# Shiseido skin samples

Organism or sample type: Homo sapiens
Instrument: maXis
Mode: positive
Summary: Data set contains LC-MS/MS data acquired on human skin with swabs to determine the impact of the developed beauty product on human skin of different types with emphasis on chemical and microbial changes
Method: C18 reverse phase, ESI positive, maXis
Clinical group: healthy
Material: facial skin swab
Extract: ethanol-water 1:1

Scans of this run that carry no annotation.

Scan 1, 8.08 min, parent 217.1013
150.1227 121
217.1039 999

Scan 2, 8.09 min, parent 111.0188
88.0032 981
109.0186 999

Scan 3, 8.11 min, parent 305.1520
109.0985 97
113.0593 110
118.9688 79
173.0908 84
181.9439 105
246.1084 107
258.8900 100
263.8875 110
264.8854 77
303.1287 28
305.1537 999

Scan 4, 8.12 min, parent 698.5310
97.0984 82
109.0968 48
133.0846 226
175.1004 121
177.1118 100
243.1228 93
270.1643 89
283.1355 86
307.2628 81
311.2939 999
312.2997 566
327.7534 124
358.2639 83
362.2082 68
380.2984 41
391.2038 62
392.7787 70
397.2488 41
439.3935 47
481.1609 52
507.2785 97
508.4380 98
512.3809 97
525.5635 107
567.2947 53
654.3535 77
678.8277 69
681.5638 93
682.5151 110
685.5840 71
687.9394 46
688.1357 37
695.5035 86

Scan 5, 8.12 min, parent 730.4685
89.0683 32
139.1483 41
175.0996 30
177.1345 43
265.8938 34
267.2714 36
281.2346 39
289.1599 29
324.2805 36
379.2261 36
419.2375 35
421.2404 59
422.2463 29
444.3323 29
485.3431 43
501.3433 28
570.3265 39
599.4622 37
629.4094 35
643.4536 39
680.4310 28
697.5540 33
707.6579 28
708.4166 38
727.9860 128
728.5146 47
730.4772 999

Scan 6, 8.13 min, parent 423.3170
127.0515 676
213.0128 510
246.0751 999
300.8936 697
310.9116 510
362.8209 364
374.9014 635
405.3115 510
421.2059 531

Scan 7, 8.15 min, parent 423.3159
121.0997 999
180.9138 504
205.1861 419
226.9531 419
235.1627 694
241.9227 504
327.3418 561
342.8396 751
353.7975 409
395.2318 428
407.3723 751

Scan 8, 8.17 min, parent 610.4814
88.0470 51
177.1240 58
216.1174 45
223.0626 95
240.8802 30
267.0018 59
284.8106 51
311.2943 999
312.2969 275
320.1350 47
329.2384 47
329.2617 61
355.0568 42
356.0670 28
356.8639 43
374.1092 55
400.9980 51
440.9878 31
452.1485 37
459.9283 56
490.8924 27
494.7747 26
523.5082 40
591.4486 26
593.4541 146
593.5922 40
594.4619 24
608.3755 28
608.8700 37

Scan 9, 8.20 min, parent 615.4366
133.0828 228
162.9031 336
175.0912 193
177.1096 228
185.8907 193
197.2229 248
221.1356 251
285.0124 178
300.0631 237
333.1828 193
343.8071 184
347.1664 205
395.2266 202
407.2911 210
447.2286 237
455.3416 172
483.2830 205
508.7847 166
525.6869 146
532.3914 190
549.1576 181
563.0247 321
563.6368 164
569.3226 187
594.7249 193
598.6326 178
609.9219 266
612.4235 237
613.4324 403
615.4419 999

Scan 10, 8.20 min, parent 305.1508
162.9035 45
178.1674 39
218.8816 120
230.8923 64
240.1221 39
262.8349 50
281.9092 66
288.8831 43
303.1368 52
305.1545 999

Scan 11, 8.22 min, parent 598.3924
82.9441 50
89.0603 63
103.0768 48
133.1402 37
177.1016 32
185.8868 24
189.0897 25
199.0877 28
234.0640 22
245.1063 25
289.1581 22
297.3306 32
342.7705 31
371.2359 27
377.2155 33
421.2639 26
437.3116 21
471.3156 21
506.6721 35
563.3598 37
577.9666 23
583.3277 22
587.4037 61
587.9170 30
595.9140 38
596.4268 23
598.3960 999

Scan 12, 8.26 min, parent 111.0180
103.9139 192
109.0222 972
111.0188 999

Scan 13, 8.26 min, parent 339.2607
157.1778 78
181.1218 15
237.1721 40
256.2665 43
276.8414 50
322.7770 62
322.7962 64
337.1041 61
339.2656 999

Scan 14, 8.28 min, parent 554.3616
85.1079 329
89.0612 544
97.1009 363
117.0905 318
133.0816 621
144.0825 422
166.0830 322
175.0867 300
177.1100 300
190.8994 359
207.0200 303
210.1138 466
254.1446 333
283.1712 326
286.9443 363
303.8622 311
333.1916 485
341.3484 374
380.2859 359
385.2778 400
391.1919 296
403.7489 492
417.7387 366
421.2378 296
482.0182 429
521.6225 451
523.2815 303
525.2868 474
528.4968 514
537.0023 296
538.4984 355
543.3843 829
543.8838 507
551.6591 322
551.9039 999
552.4021 932

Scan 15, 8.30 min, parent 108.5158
99.5103 999

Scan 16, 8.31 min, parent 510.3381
84.0908 65
89.0568 80
113.1324 70
132.9865 82
133.1054 87
134.0861 90
166.0886 116
221.1306 87
268.9267 46
271.7977 68
278.9030 65
289.8108 61
297.3063 60
308.8083 72
312.8237 71
333.1848 51
336.2579 78
337.1851 164
354.8063 47
373.7066 73
378.8286 63
391.1924 72
409.4763 57
426.2582 64
448.7374 81
448.8230 91
457.3089 99
464.2527 70
474.7602 61
489.1825 52
491.3954 96
502.7391 90
508.3715 96
510.3412 999

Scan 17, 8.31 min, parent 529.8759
114.1353 308
184.9013 352
217.0912 597
221.1346 628
239.1430 371
280.1834 578
283.1681 540
287.1470 308
289.1732 427
297.3117 377
339.2893 434
358.7888 415
378.2086 509
395.2267 722
395.7275 622
438.2520 484
446.7238 333
452.4040 735
465.9878 402
466.3441 484
480.9595 352
492.3894 333
493.3753 320
504.7998 434
519.3953 415
521.3704 659
521.8740 729
521.9607 584
527.3774 999
529.8693 578

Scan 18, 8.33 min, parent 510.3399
133.0875 144
158.9687 83
173.0733 93
213.1199 58
244.1204 74
269.2726 48
280.9112 51
283.1757 70
305.1475 39
366.8164 51
371.8752 84
408.6833 62
412.7436 87
430.7749 42
437.3215 35
446.8087 71
455.3143 46
459.6802 44
463.6619 19
465.7140 27
472.3396 70
489.7961 59
499.3393 59
510.3451 999

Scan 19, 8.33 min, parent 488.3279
80.9485 591
86.1047 886
159.1115 973
177.0893 894
184.8875 487
221.1357 782
233.0135 999
233.1110 599
308.9080 712
357.2247 521
379.8029 538
381.8045 721
445.2757 217
445.3730 512
463.2366 547
464.2443 417
481.2517 295
486.3829 860

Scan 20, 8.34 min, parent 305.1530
163.9062 146
182.0429 115
246.8964 90
260.1065 83
279.0471 12
281.9037 78
303.1391 53
305.1559 999

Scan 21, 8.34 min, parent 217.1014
206.9393 999

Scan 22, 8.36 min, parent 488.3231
107.0312 522
125.1301 850
179.8849 626
183.0408 470
212.1358 656
220.8970 432
319.0435 581
324.1842 730
361.1837 388
406.7930 477
429.7191 529
431.9812 328
471.9899 686
473.3139 790
485.3939 999
486.3992 581

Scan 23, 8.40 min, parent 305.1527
162.9084 795
165.0095 555
174.8562 425
211.8978 601
215.9026 157
222.1147 583
229.8881 518
238.9031 638
244.8759 999
256.9611 139
263.8772 444
287.2296 693
303.1497 916

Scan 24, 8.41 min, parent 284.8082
126.0959 217
127.9975 214
184.1703 291
186.8764 189
216.0853 291
222.8551 365
233.9048 365
235.8920 165
243.8799 133
261.8880 999
277.9268 301
283.2752 207

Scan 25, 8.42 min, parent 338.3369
107.0815 125
125.0991 123
140.0664 125
155.1675 134
212.1934 137
242.8469 155
268.2768 116
303.2997 110
321.3118 143
338.3403 999

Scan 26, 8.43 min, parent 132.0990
86.0963 270
100.0138 209
115.9615 189
116.9713 281
132.1007 999

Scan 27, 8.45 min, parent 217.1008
193.9832 194
217.1043 999

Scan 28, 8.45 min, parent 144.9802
85.0359 347
121.9647 241
144.9820 999

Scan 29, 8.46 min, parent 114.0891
93.5011 352
114.0926 999

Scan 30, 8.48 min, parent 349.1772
306.9053 156
330.1594 229
349.1800 999

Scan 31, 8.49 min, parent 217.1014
194.9637 294
217.1031 999

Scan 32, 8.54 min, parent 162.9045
135.9625 999

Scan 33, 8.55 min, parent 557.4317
101.0691 172
226.2134 90
282.2784 109
318.2038 151
342.7678 101
352.8089 165
420.7923 115
426.1862 76
444.7673 106
480.4373 57
513.9782 62
546.8123 27
555.3619 77
555.3977 63
557.4368 999

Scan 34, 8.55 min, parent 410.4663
107.9684 139
211.0437 131
236.2040 189
368.8150 36
379.1861 135
392.3293 159
408.3155 207
410.4672 999

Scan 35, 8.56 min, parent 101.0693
101.0702 999

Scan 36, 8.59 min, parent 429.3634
90.9794 398
175.1116 999
301.2898 521
381.8327 297
384.7868 666
388.7827 507
389.0434 80
403.7403 333
405.8202 695
411.3646 608
427.2037 347
427.3712 478
427.4031 261

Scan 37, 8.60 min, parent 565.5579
95.0822 71
171.1339 82
196.1006 65
281.2906 50
282.2765 780
282.3425 23
283.2864 64
299.3016 136
309.3187 142
310.3130 385
310.3689 70
311.0020 29
311.3114 281
326.2850 19
327.3315 68
328.3311 54
343.2204 84
344.7647 77
352.8859 57
368.9799 73
371.1678 67
382.3472 66
383.1326 41
399.1906 90
425.7315 59
436.9170 67
458.8397 75
486.3827 66
496.7139 65
503.3347 59
563.7413 19
563.8400 22
565.5648 999

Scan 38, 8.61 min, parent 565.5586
113.1392 73
145.0992 88
226.9460 50
247.0074 48
262.8564 58
281.2985 87
281.9611 50
282.1877 24
282.2753 758
283.2768 116
284.2971 59
299.2706 38
299.3095 62
300.3076 36
309.3261 39
310.3089 478
311.3125 352
327.3343 223
332.9767 47
424.3521 33
447.4990 39
447.8694 24
500.7962 48
537.2778 50
561.5318 31
563.4287 45
565.5646 999

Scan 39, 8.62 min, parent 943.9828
195.1815 155
246.8344 209
252.0629 160
312.2994 227
340.7755 108
350.9048 158
393.2185 74
445.2938 151
483.3387 175
490.2500 178
587.5385 130
592.0479 124
620.5920 149
628.5031 126
647.5688 164
679.4607 128
696.5350 158
736.8966 128
738.5812 101
774.7233 56
800.4768 149
831.4288 50
861.9805 110
878.6346 103
888.0433 50
908.7215 88
909.7567 59
921.5102 130
932.4797 72
940.2103 153
940.4733 142
941.4268 146
941.5270 126
941.8463 112
942.0405 126
943.9955 999

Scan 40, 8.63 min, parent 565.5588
185.1282 50
191.1261 37
256.8563 53
281.2884 101
282.2782 512
282.7012 20
283.0239 15
283.2764 216
285.2779 48
299.3008 41
300.3103 68
302.3070 65
309.3281 298
310.2159 26
310.3104 602
311.3145 153
313.2271 16
327.3492 32
327.8327 15
328.2876 41
328.3308 27
339.2584 43
352.7932 61
400.7201 53
518.3622 101
547.5609 72
548.4939 49
548.9064 45
563.3711 29
563.4025 39
563.6617 39
563.8615 14
565.5652 999
